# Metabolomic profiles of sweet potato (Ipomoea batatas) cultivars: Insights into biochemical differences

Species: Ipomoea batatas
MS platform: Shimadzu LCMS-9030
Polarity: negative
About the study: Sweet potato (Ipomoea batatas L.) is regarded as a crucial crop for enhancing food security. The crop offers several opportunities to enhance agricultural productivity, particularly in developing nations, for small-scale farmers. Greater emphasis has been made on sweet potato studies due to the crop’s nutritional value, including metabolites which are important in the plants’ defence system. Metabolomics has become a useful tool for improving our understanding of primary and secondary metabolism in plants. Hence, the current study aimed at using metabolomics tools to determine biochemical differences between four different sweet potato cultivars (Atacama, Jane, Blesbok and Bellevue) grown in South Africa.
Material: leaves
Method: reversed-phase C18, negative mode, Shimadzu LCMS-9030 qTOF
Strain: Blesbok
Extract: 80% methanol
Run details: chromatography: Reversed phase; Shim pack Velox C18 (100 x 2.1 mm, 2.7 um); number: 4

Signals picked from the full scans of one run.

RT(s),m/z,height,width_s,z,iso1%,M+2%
223,695.3157,1.8e3,3,-,-,-
223,670.2515,1.2e3,5,1,38,-
223,821.3278,1.0e3,3,-,-,-
223,781.1824,8.6e2,3,1,78,-
224,349.1874,1.8e3,3,-,-,-
224,692.1667,1.7e3,3,-,-,-
224,604.1336,1.2e3,5,-,-,-
224,548.1482,1.2e3,3,-,-,-
224,714.1778,9.9e2,2,-,-,-
224,733.2394,9.0e2,2,-,-,-
224,425.1467,8.8e2,4,-,-,-
224,605.1439,2.1e3,6,-,-,-
224,865.1832,1.6e3,3,1,46,-
224,488.0973,1.0e3,6,-,-,-
224,659.1268,9.6e2,4,-,-,-
224,635.1632,2.4e3,2,1,33,-
224,385.1646,2.0e3,3,1,25,-
224,725.1745,1.4e3,7,1,51,-
224,709.1459,1.4e3,4,-,-,-
224,689.1352,1.2e3,6,-,-,-
224,357.2144,1.1e3,3,-,-,-
224,767.2134,1.1e3,2,-,-,-
224,857.2065,1.1e3,7,-,-,-
224,497.1291,8.7e2,2,-,-,-
224,345.1000,8.4e2,3,-,-,-
224,317.0709,7.9e2,2,-,-,-
224,977.2027,2.2e3,7,1,60,-
224,561.1264,2.1e3,3,1,39,-
224,526.1133,2.1e3,3,2,70,-
224,441.1414,1.9e3,3,-,-,-
224,425.1125,1.5e3,3,-,-,-
224,465.1167,1.4e3,2,-,-,-
224,347.5806,1.0e3,3,-,-,-
224,774.1878,8.9e2,4,-,-,-
225,663.1699,1.5e3,3,-,-,-
225,545.1324,1.4e3,3,-,-,-
225,525.1033,1.3e3,3,-,-,-
225,475.1453,1.2e3,3,-,-,-
225,225.1134,8.9e2,2,-,-,-
225,487.1312,8.4e2,2,-,-,-
225,788.1847,8.2e2,1,-,-,-
225,524.6269,8.1e2,8,-,-,-
225,437.2034,3.3e3,3,1,22,-
225,471.1516,2.5e3,7,-,-,-
225,393.0391,1.5e3,2,-,-,-
225,853.2209,1.5e3,3,-,-,-
225,530.1251,1.3e3,3,-,-,-
225,665.1709,1.3e3,4,-,-,-
225,413.1461,1.1e3,3,-,-,-
225,397.1987,1.0e3,3,-,-,-
225,357.0614,8.1e2,2,-,-,-
225,575.0189,7.9e2,3,-,-,-
225,517.2347,2.6e3,12,-,-,-
225,498.1198,2.5e3,3,1,49,-
225,439.1242,2.5e3,3,-,-,-
225,383.1389,2.5e3,2,1,25,-
225,461.1679,2.1e3,2,1,27,-
225,563.2356,1.9e3,3,1,42,-
225,347.0778,1.7e3,6,-,-,-
225,573.0563,1.6e3,5,-,-,-
225,773.6860,1.6e3,4,-,-,-
225,403.0681,1.4e3,2,-,-,-
225,477.1056,1.1e3,3,-,-,-
225,494.1067,9.2e2,2,-,-,-
225,507.1520,9.1e2,3,-,-,-
225,515.0180,2.6e3,1,-,-,-
225,899.1759,1.3e3,4,-,-,-
225,875.2016,1.3e3,5,-,-,-
225,586.2519,9.4e2,3,-,-,-
225,743.1667,8.4e2,1,-,-,-
225,895.1988,8.3e2,2,-,-,-
225,763.2073,2.0e3,2,1,44,-
225,833.1993,1.0e3,3,-,-,-
225,854.2230,9.2e2,2,-,-,-
226,427.1828,3.3e3,2,1,26,-
226,808.2108,2.7e3,2,1,44,-
226,985.2128,1.3e3,3,1,60,-
226,553.0916,1.0e3,2,-,-,-
226,741.2088,3.1e3,4,1,38,-
226,873.1923,2.8e3,4,1,46,-
226,707.1542,1.3e3,2,-,-,-
226,605.1166,9.0e2,2,-,-,-
226,883.2327,1.5e3,5,1,51,-
226,439.1097,1.2e3,2,-,-,-
226,881.1810,8.5e2,4,-,-,-
226,643.0349,8.3e2,3,-,-,-
226,799.2181,7.9e2,3,-,-,-
226,955.2408,2.6e3,4,1,56,-
226,517.6435,2.3e3,5,-,-,-
226,357.1199,1.8e3,4,-,-,-
227,516.6922,3.0e3,11,-,-,-
227,516.3434,2.7e3,9,2,94,-
227,518.2147,1.2e3,10,-,-,-
227,512.8127,1.1e3,2,-,-,-
227,518.7315,8.3e2,10,-,-,-
227,518.1818,8.0e2,11,-,-,-
227,516.3139,3.1e3,11,-,-,-
227,516.5029,2.9e3,11,3,87,-
227,516.3667,2.8e3,9,1,22,-
227,516.2106,2.2e3,4,-,-,-
